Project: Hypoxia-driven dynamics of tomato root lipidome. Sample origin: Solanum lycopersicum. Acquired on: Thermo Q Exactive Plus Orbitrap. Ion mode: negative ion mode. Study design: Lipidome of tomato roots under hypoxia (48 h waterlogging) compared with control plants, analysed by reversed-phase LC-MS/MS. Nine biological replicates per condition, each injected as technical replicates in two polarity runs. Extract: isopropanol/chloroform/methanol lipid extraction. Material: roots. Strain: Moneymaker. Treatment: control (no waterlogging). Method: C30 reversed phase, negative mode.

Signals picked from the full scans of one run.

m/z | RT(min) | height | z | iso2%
491.7843 | 1.71 | 5.1e4 | - | -
235.9259 | 1.73 | 2.9e5 | - | -
315.2542 | 1.73 | 2.1e5 | - | -
115.8785 | 1.73 | 2.1e5 | - | -
293.2125 | 1.73 | 2.1e5 | 1 | -
277.1447 | 1.73 | 1.8e5 | - | -
158.9090 | 1.73 | 1.3e5 | - | -
339.2330 | 1.73 | 1.2e5 | - | -
352.0932 | 1.73 | 1.0e5 | - | -
116.8863 | 1.73 | 9.7e4 | - | -
413.0507 | 1.73 | 6.4e4 | - | -
219.1751 | 1.73 | 6.3e4 | - | -
241.1808 | 1.73 | 5.8e4 | - | -
185.8943 | 1.73 | 5.5e4 | - | -
100.8992 | 1.73 | 5.3e4 | - | -
323.8847 | 1.73 | 5.1e4 | - | -
134.9206 | 1.76 | 2.7e5 | - | -
159.9381 | 1.76 | 1.1e5 | - | -
321.1742 | 1.76 | 7.1e4 | - | -
232.9314 | 1.76 | 6.0e4 | - | -
147.9201 | 1.79 | 4.8e5 | - | -
206.9722 | 1.79 | 2.4e5 | - | -
263.1654 | 1.79 | 8.0e4 | - | -
115.9266 | 1.79 | 6.1e4 | - | -
100.9446 | 1.79 | 6.0e4 | - | -
180.8613 | 1.79 | 5.9e4 | - | -
489.7883 | 1.79 | 5.5e4 | - | -
231.0872 | 1.79 | 5.2e4 | - | -
343.1744 | 1.79 | 5.1e4 | - | -
271.0645 | 1.81 | 4.5e5 | - | -
231.9314 | 1.81 | 3.1e5 | - | -
102.9306 | 1.81 | 2.7e5 | - | -
160.9174 | 1.81 | 2.6e5 | - | -
115.9236 | 1.81 | 2.1e5 | - | -
316.0621 | 1.81 | 2.0e5 | - | -
279.1638 | 1.81 | 1.2e5 | - | -
361.9770 | 1.81 | 7.8e4 | - | -
112.9978 | 1.81 | 6.4e4 | - | -
260.9163 | 1.81 | 5.3e4 | - | -
158.9675 | 1.84 | 1.4e5 | - | -
159.0406 | 1.84 | 1.2e5 | - | -
243.1964 | 1.84 | 1.1e5 | - | -
144.9587 | 1.84 | 9.7e4 | - | -
116.9690 | 1.84 | 8.1e4 | - | -
167.0704 | 1.84 | 6.1e4 | - | -
351.1843 | 1.84 | 5.6e4 | - | -
132.9727 | 1.84 | 5.5e4 | - | -
147.0287 | 1.84 | 5.4e4 | - | -
100.9656 | 1.84 | 5.3e4 | - | -
195.0657 | 1.84 | 5.2e4 | - | -
115.9151 | 1.87 | 2.2e5 | - | -
128.9273 | 1.87 | 2.2e5 | - | -
115.9593 | 1.87 | 2.1e5 | - | -
423.2757 | 1.87 | 1.0e5 | - | -
512.2993 | 1.87 | 9.5e4 | - | -
116.9678 | 1.87 | 9.3e4 | - | -
369.1726 | 1.87 | 6.0e4 | - | -
100.9648 | 1.87 | 5.3e4 | - | -
147.9201 | 1.89 | 4.2e5 | - | -
160.9783 | 1.89 | 2.9e5 | - | -
249.1495 | 1.89 | 2.0e5 | - | -
595.2893 | 1.89 | 9.8e4 | - | -
393.2499 | 1.89 | 5.8e4 | - | -
391.0855 | 1.89 | 5.7e4 | - | -
132.8725 | 1.89 | 5.7e4 | - | -
247.1704 | 1.89 | 5.1e4 | - | -
358.9766 | 1.92 | 3.4e5 | 1 | 96
251.1653 | 1.92 | 1.7e5 | - | -
159.0388 | 1.92 | 1.5e5 | - | -
144.9163 | 1.92 | 1.3e5 | - | -
393.1047 | 1.92 | 1.2e5 | - | -
112.9883 | 1.92 | 1.2e5 | - | -
146.9379 | 1.92 | 1.1e5 | - | -
144.9796 | 1.92 | 1.1e5 | - | -
198.9213 | 1.92 | 1.0e5 | - | -
193.9309 | 1.92 | 9.4e4 | - | -
281.1761 | 1.92 | 8.9e4 | - | -
441.1099 | 1.92 | 8.2e4 | - | -
299.2229 | 1.92 | 7.6e4 | - | -
380.0934 | 1.92 | 6.7e4 | - | -
140.0342 | 1.92 | 6.4e4 | - | -
132.9716 | 1.92 | 5.8e4 | - | -
411.0499 | 1.92 | 5.5e4 | - | -
297.1709 | 1.95 | 2.9e5 | 1 | -
115.9154 | 1.95 | 2.3e5 | - | -
441.2531 | 1.95 | 1.7e5 | 1 | -
295.2279 | 1.95 | 1.7e5 | - | -
151.9879 | 1.95 | 1.6e5 | - | -
112.9801 | 1.95 | 1.2e5 | - | -
154.9732 | 1.95 | 8.6e4 | - | -
424.2472 | 1.95 | 7.9e4 | - | -
442.1080 | 1.95 | 7.9e4 | - | -
115.9405 | 1.95 | 7.1e4 | - | -
255.1966 | 1.95 | 6.1e4 | - | -
520.2683 | 1.95 | 6.1e4 | - | -
150.9152 | 1.95 | 6.1e4 | - | -
183.0113 | 1.95 | 6.0e4 | - | -
311.1327 | 1.95 | 5.7e4 | - | -
225.0613 | 1.95 | 5.5e4 | - | -
121.0282 | 1.97 | 3.9e5 | - | -
312.9711 | 1.97 | 2.4e5 | - | -
314.9681 | 1.97 | 2.1e5 | - | -
101.9227 | 1.97 | 1.6e5 | - | -
194.0352 | 1.97 | 1.4e5 | - | -
485.2794 | 1.97 | 1.1e5 | - | -
112.9977 | 1.97 | 7.8e4 | - | -
116.9214 | 1.97 | 7.0e4 | - | -
293.0146 | 1.97 | 6.9e4 | - | -
108.9328 | 1.97 | 5.7e4 | - | -
132.9161 | 1.97 | 5.4e4 | - | -
178.9770 | 2.00 | 1.5e5 | - | -
362.9707 | 2.00 | 1.3e5 | - | -
144.9280 | 2.00 | 1.3e5 | - | -
158.9828 | 2.00 | 1.2e5 | - | -
327.1805 | 2.00 | 7.6e4 | - | -
355.1962 | 2.00 | 6.6e4 | - | -
316.9650 | 2.00 | 6.4e4 | - | -
218.8522 | 2.00 | 6.1e4 | - | -
115.9307 | 2.00 | 5.7e4 | - | -
115.8794 | 2.03 | 2.2e5 | - | -
221.8785 | 2.03 | 5.8e4 | - | -
144.9165 | 2.05 | 1.2e5 | - | -
507.2730 | 2.08 | 1.3e5 | 1 | -
559.3127 | 2.10 | 1.0e5 | - | -
193.9309 | 2.10 | 8.2e4 | - | -
115.8798 | 2.13 | 1.3e5 | - | -
112.9462 | 2.13 | 7.8e4 | - | -
144.8670 | 2.13 | 7.7e4 | - | -
504.2735 | 2.13 | 6.8e4 | - | -
538.3153 | 2.13 | 5.7e4 | - | -
190.9205 | 2.16 | 1.4e5 | - | -
527.3187 | 2.16 | 1.0e5 | - | -
116.8871 | 2.16 | 7.0e4 | - | -
389.2700 | 2.19 | 1.4e5 | 1 | -
723.3814 | 2.19 | 7.4e4 | - | -
199.8044 | 2.21 | 4.2e5 | - | -
319.8172 | 2.21 | 3.9e5 | - | -
163.8964 | 2.21 | 3.2e5 | - | -
170.8323 | 2.21 | 3.2e5 | - | -
321.8143 | 2.21 | 3.1e5 | - | -
205.8391 | 2.21 | 3.0e5 | - | -
207.8362 | 2.21 | 2.4e5 | - | -
153.8676 | 2.21 | 2.3e5 | - | -
165.8364 | 2.21 | 2.2e5 | - | -
163.8393 | 2.21 | 2.0e5 | - | -
168.8353 | 2.21 | 1.9e5 | - | -
255.8221 | 2.21 | 1.6e5 | - | -
257.8192 | 2.21 | 1.4e5 | - | -
312.7691 | 2.21 | 1.3e5 | - | -
172.8294 | 2.21 | 1.3e5 | - | -
314.7662 | 2.21 | 1.2e5 | - | -
209.8333 | 2.21 | 1.1e5 | - | -
234.8197 | 2.21 | 1.1e5 | - | -
215.8681 | 2.21 | 9.7e4 | - | -
323.8113 | 2.21 | 9.5e4 | - | -
443.8236 | 2.21 | 8.7e4 | - | -
155.8645 | 2.21 | 8.7e4 | - | -
217.8651 | 2.21 | 7.0e4 | - | -
169.8626 | 2.21 | 6.4e4 | - | -
554.3023 | 2.21 | 6.3e4 | - | -
305.1761 | 2.21 | 6.1e4 | - | -
329.8462 | 2.21 | 5.8e4 | - | -
114.0183 | 2.21 | 5.5e4 | - | -
277.8748 | 2.24 | 1.6e5 | 1 | 29
293.1965 | 2.24 | 1.0e5 | - | -
112.9978 | 2.24 | 7.8e4 | - | -
144.9782 | 2.27 | 1.1e5 | - | -
277.1446 | 2.27 | 1.0e5 | - | -
497.1796 | 2.27 | 6.0e4 | - | -
450.2628 | 2.27 | 6.0e4 | - | -
293.0199 | 2.27 | 5.9e4 | - | -
442.2563 | 2.27 | 5.4e4 | - | -
159.0391 | 2.27 | 5.1e4 | - | -
526.3152 | 2.29 | 4.0e5 | - | -
297.2437 | 2.32 | 5.2e4 | - | -
326.1879 | 2.34 | 3.2e5 | 1 | -
117.9239 | 2.34 | 2.3e5 | - | -
148.9380 | 2.34 | 1.9e5 | - | -
115.8786 | 2.34 | 1.6e5 | - | -
144.8654 | 2.34 | 1.1e5 | - | -
438.2628 | 2.40 | 3.9e5 | 1 | -
115.9153 | 2.40 | 1.6e5 | - | -
529.3037 | 2.40 | 9.6e4 | 1 | -
165.8935 | 2.42 | 9.0e4 | - | -
250.1449 | 2.45 | 4.7e5 | 1 | -
173.8682 | 2.45 | 7.5e4 | - | -
388.2706 | 2.45 | 6.3e4 | - | -
225.8971 | 2.48 | 5.8e4 | - | -
130.9277 | 2.53 | 3.4e5 | - | -
190.9277 | 2.53 | 1.6e5 | - | -
115.8795 | 2.53 | 1.6e5 | - | -
269.2125 | 2.53 | 1.3e5 | - | -
244.8486 | 2.53 | 1.1e5 | - | -
383.1867 | 2.58 | 2.9e5 | 1 | -
132.9274 | 2.58 | 5.3e4 | - | -
293.8699 | 2.61 | 1.6e5 | - | -
116.9238 | 2.61 | 1.1e5 | - | -
433.2361 | 2.61 | 1.1e5 | - | -
578.3466 | 2.66 | 1.0e5 | 1 | -
150.9334 | 2.66 | 8.2e4 | - | -
548.2997 | 2.69 | 1.7e5 | 1 | -
117.9239 | 2.72 | 2.0e5 | - | -
344.0935 | 2.74 | 2.0e5 | - | -
115.9154 | 2.74 | 1.6e5 | - | -
193.9309 | 2.74 | 9.2e4 | - | -
319.2314 | 2.77 | 3.9e5 | 1 | -
130.9278 | 2.77 | 3.6e5 | - | -
505.3021 | 2.77 | 5.4e4 | - | -
197.8073 | 2.80 | 3.9e5 | - | -
195.8103 | 2.80 | 2.5e5 | - | -
199.8044 | 2.80 | 1.8e5 | - | -
321.8143 | 2.80 | 1.7e5 | - | -
153.8675 | 2.80 | 1.3e5 | - | -
312.7691 | 2.80 | 7.7e4 | - | -
333.8251 | 2.80 | 6.6e4 | - | -
483.2731 | 2.82 | 3.7e5 | 1 | -
443.3493 | 2.85 | 3.2e5 | 1 | -
561.3282 | 2.85 | 9.1e4 | 1 | -
188.8870 | 2.85 | 5.3e4 | - | -
480.2734 | 2.88 | 9.9e4 | - | -
130.9277 | 2.90 | 3.4e5 | - | -
112.9801 | 2.90 | 9.0e4 | - | -
328.0985 | 2.90 | 5.3e4 | - | -
121.0282 | 2.93 | 2.8e5 | 1 | -
299.0957 | 2.93 | 1.5e5 | - | -
287.9037 | 2.93 | 7.7e4 | - | -
666.0601 | 2.96 | 3.0e5 | 1 | 14
585.3048 | 2.98 | 2.2e5 | 1 | -
116.8864 | 2.98 | 8.2e4 | - | -
232.0436 | 2.98 | 6.7e4 | - | -
187.9259 | 2.98 | 6.5e4 | - | -
480.3088 | 2.98 | 6.5e4 | - | -
148.9379 | 3.01 | 1.4e5 | - | -
144.9283 | 3.01 | 1.2e5 | - | -
112.9978 | 3.01 | 9.8e4 | - | -
390.2864 | 3.01 | 6.6e4 | - | -
530.3017 | 3.01 | 5.2e4 | - | -
699.3813 | 3.04 | 1.8e5 | 1 | -
193.9309 | 3.06 | 9.3e4 | - | -
241.9134 | 3.06 | 8.8e4 | - | -
219.1750 | 3.06 | 7.7e4 | - | -
129.9352 | 3.06 | 7.2e4 | - | -
566.3464 | 3.09 | 1.7e5 | - | -
807.4021 | 3.09 | 7.5e4 | - | -
206.8827 | 3.12 | 6.6e4 | - | -
152.9775 | 3.12 | 5.2e4 | - | -
130.9277 | 3.14 | 4.0e5 | - | -
101.9400 | 3.17 | 2.3e5 | - | -
277.8748 | 3.17 | 1.1e5 | - | -
513.3322 | 3.17 | 1.0e5 | 1 | -
158.8921 | 3.17 | 5.7e4 | - | -
255.2327 | 3.17 | 5.1e4 | - | -
100.9245 | 3.19 | 4.9e5 | - | -
127.0388 | 3.19 | 1.2e5 | - | -
197.8073 | 3.22 | 4.5e5 | - | -
195.8102 | 3.22 | 3.9e5 | - | -
199.8044 | 3.22 | 2.3e5 | - | -
319.8172 | 3.22 | 1.4e5 | - | -
468.3692 | 3.22 | 9.1e4 | - | -
155.8647 | 3.22 | 8.3e4 | - | -
444.1248 | 3.22 | 6.5e4 | - | -
226.9781 | 3.25 | 1.4e5 | - | -
115.8799 | 3.25 | 1.2e5 | - | -
112.9463 | 3.25 | 7.3e4 | - | -
505.3021 | 3.25 | 6.2e4 | - | -
117.9238 | 3.28 | 2.5e5 | - | -
115.9151 | 3.28 | 1.8e5 | - | -
219.8783 | 3.28 | 6.9e4 | - | -
159.0390 | 3.28 | 5.5e4 | - | -
113.0231 | 3.30 | 2.3e5 | - | -
115.9599 | 3.30 | 1.7e5 | 1 | -
112.9802 | 3.30 | 1.1e5 | - | -
144.9787 | 3.30 | 1.0e5 | - | -
567.3501 | 3.30 | 5.5e4 | - | -
124.0391 | 3.30 | 5.4e4 | - | -
572.3842 | 3.33 | 2.9e5 | - | -
432.2970 | 3.33 | 9.2e4 | 1 | -
497.2889 | 3.35 | 1.8e5 | 1 | -
116.9234 | 3.35 | 9.2e4 | - | -
112.9810 | 3.35 | 8.8e4 | - | -
513.3682 | 3.35 | 6.5e4 | - | -
144.9175 | 3.38 | 1.0e5 | - | -
116.8872 | 3.38 | 5.4e4 | - | -
158.9105 | 3.38 | 5.3e4 | - | -
131.9144 | 3.41 | 3.1e5 | - | -
478.2942 | 3.41 | 1.6e5 | - | -
473.2827 | 3.41 | 9.3e4 | - | -
484.3317 | 3.43 | 4.9e5 | - | -
115.9154 | 3.43 | 1.7e5 | - | -
821.4181 | 3.43 | 1.5e5 | 1 | -
713.3962 | 3.43 | 7.8e4 | - | -
257.2123 | 3.46 | 1.9e5 | - | -
634.2667 | 3.46 | 9.8e4 | - | -
633.2681 | 3.46 | 9.2e4 | - | -
322.7978 | 3.49 | 9.3e4 | - | -
557.3369 | 3.49 | 8.2e4 | - | -
470.2872 | 3.49 | 6.6e4 | - | -
185.8943 | 3.49 | 6.5e4 | - | -
324.7949 | 3.49 | 5.9e4 | - | -
135.8936 | 3.51 | 3.3e5 | - | -
295.2278 | 3.51 | 3.2e5 | 1 | -
132.8990 | 3.51 | 1.7e5 | - | -
261.9143 | 3.51 | 1.5e5 | - | -
170.8323 | 3.51 | 1.4e5 | - | -
215.8680 | 3.51 | 1.1e5 | - | -
111.0074 | 3.51 | 7.6e4 | - | -
312.7689 | 3.51 | 6.8e4 | - | -
198.8560 | 3.51 | 5.9e4 | - | -
102.0182 | 3.51 | 5.3e4 | - | -
130.9277 | 3.54 | 3.5e5 | - | -
219.1894 | 3.54 | 3.0e5 | - | -
331.8287 | 3.54 | 1.2e5 | - | -
204.1512 | 3.54 | 1.1e5 | - | -
181.8887 | 3.54 | 8.0e4 | - | -
301.9041 | 3.54 | 7.9e4 | - | -
524.2994 | 3.57 | 5.1e5 | 1 | -
557.3586 | 3.57 | 4.2e5 | 1 | -
469.2840 | 3.57 | 3.0e5 | - | -
340.8596 | 3.57 | 2.7e5 | - | -
343.8525 | 3.57 | 2.2e5 | - | -
219.2069 | 3.57 | 1.3e5 | - | -
219.1410 | 3.57 | 9.6e4 | - | -
195.9236 | 3.57 | 6.1e4 | - | -
219.1568 | 3.59 | 1.7e5 | - | -
409.2362 | 3.59 | 1.1e5 | - | -
491.7842 | 3.59 | 1.0e5 | - | -
219.1957 | 3.59 | 9.2e4 | - | -
220.2829 | 3.59 | 9.2e4 | - | -
314.7660 | 3.59 | 8.6e4 | - | -
344.8516 | 3.59 | 8.5e4 | - | -
333.8248 | 3.59 | 8.4e4 | - | -
257.8192 | 3.59 | 6.8e4 | - | -
107.9249 | 3.59 | 6.5e4 | - | -
194.8533 | 3.59 | 5.6e4 | - | -
323.8846 | 3.59 | 5.5e4 | - | -
195.8102 | 3.62 | 5.1e5 | - | -
219.2827 | 3.62 | 4.8e5 | - | -
219.0725 | 3.62 | 4.5e5 | - | -
199.8042 | 3.62 | 3.5e5 | - | -
321.8142 | 3.62 | 2.2e5 | - | -
339.2331 | 3.62 | 2.0e5 | - | -
513.3102 | 3.62 | 1.5e5 | - | -
163.8393 | 3.62 | 1.2e5 | - | -
124.8933 | 3.62 | 1.2e5 | - | -
260.9164 | 3.62 | 9.3e4 | - | -
112.9978 | 3.62 | 8.7e4 | - | -
489.7883 | 3.62 | 8.2e4 | - | -
329.8461 | 3.62 | 7.8e4 | - | -
219.1497 | 3.62 | 6.1e4 | - | -
201.8012 | 3.62 | 6.1e4 | - | -
321.1165 | 3.62 | 5.6e4 | - | -
169.8626 | 3.62 | 5.5e4 | - | -
334.8236 | 3.62 | 5.3e4 | - | -
205.8390 | 3.65 | 3.0e5 | - | -
207.8360 | 3.65 | 2.9e5 | - | -
319.8173 | 3.65 | 2.5e5 | - | -
207.0505 | 3.65 | 2.4e5 | - | -
293.8699 | 3.65 | 2.3e5 | 1 | 34
183.8971 | 3.65 | 2.2e5 | - | -
116.0340 | 3.65 | 2.0e5 | - | -
179.8914 | 3.65 | 2.0e5 | - | -
193.0343 | 3.65 | 1.8e5 | - | -
255.1519 | 3.65 | 1.5e5 | - | -
153.8676 | 3.65 | 1.5e5 | - | -
261.1341 | 3.65 | 1.5e5 | - | -
220.1671 | 3.65 | 1.4e5 | - | -
137.8907 | 3.65 | 1.3e5 | - | -
209.8333 | 3.65 | 1.2e5 | - | -
158.0813 | 3.65 | 1.2e5 | - | -
125.0231 | 3.65 | 1.0e5 | - | -
165.8364 | 3.65 | 8.8e4 | - | -
580.3623 | 3.65 | 7.5e4 | - | -
306.9065 | 3.65 | 7.4e4 | - | -
492.7817 | 3.65 | 7.4e4 | - | -
217.8652 | 3.65 | 7.1e4 | - | -
255.8220 | 3.65 | 7.1e4 | - | -
182.8991 | 3.65 | 6.6e4 | - | -
174.0845 | 3.65 | 6.5e4 | - | -
299.7765 | 3.65 | 6.4e4 | - | -
137.0344 | 3.65 | 6.3e4 | - | -
443.8231 | 3.65 | 5.9e4 | - | -
323.8112 | 3.65 | 5.7e4 | - | -
110.0234 | 3.65 | 5.6e4 | - | -
176.9124 | 3.65 | 5.2e4 | - | -
219.1606 | 3.67 | 2.8e5 | - | -
490.7859 | 3.67 | 1.4e5 | - | -
210.9159 | 3.67 | 1.3e5 | - | -
307.9044 | 3.67 | 8.2e4 | - | -
172.8293 | 3.67 | 7.6e4 | - | -
139.9070 | 3.67 | 6.6e4 | - | -
118.0285 | 3.67 | 6.1e4 | - | -
135.9013 | 3.67 | 5.7e4 | - | -
236.8167 | 3.67 | 5.5e4 | - | -
345.8504 | 3.67 | 5.3e4 | - | -
718.4311 | 3.70 | 1.3e5 | 1 | -
174.9254 | 3.70 | 8.3e4 | - | -
202.8568 | 3.70 | 7.3e4 | - | -
630.3775 | 3.70 | 5.1e4 | - | -
134.0460 | 3.72 | 2.2e5 | - | -
115.9154 | 3.75 | 1.6e5 | - | -
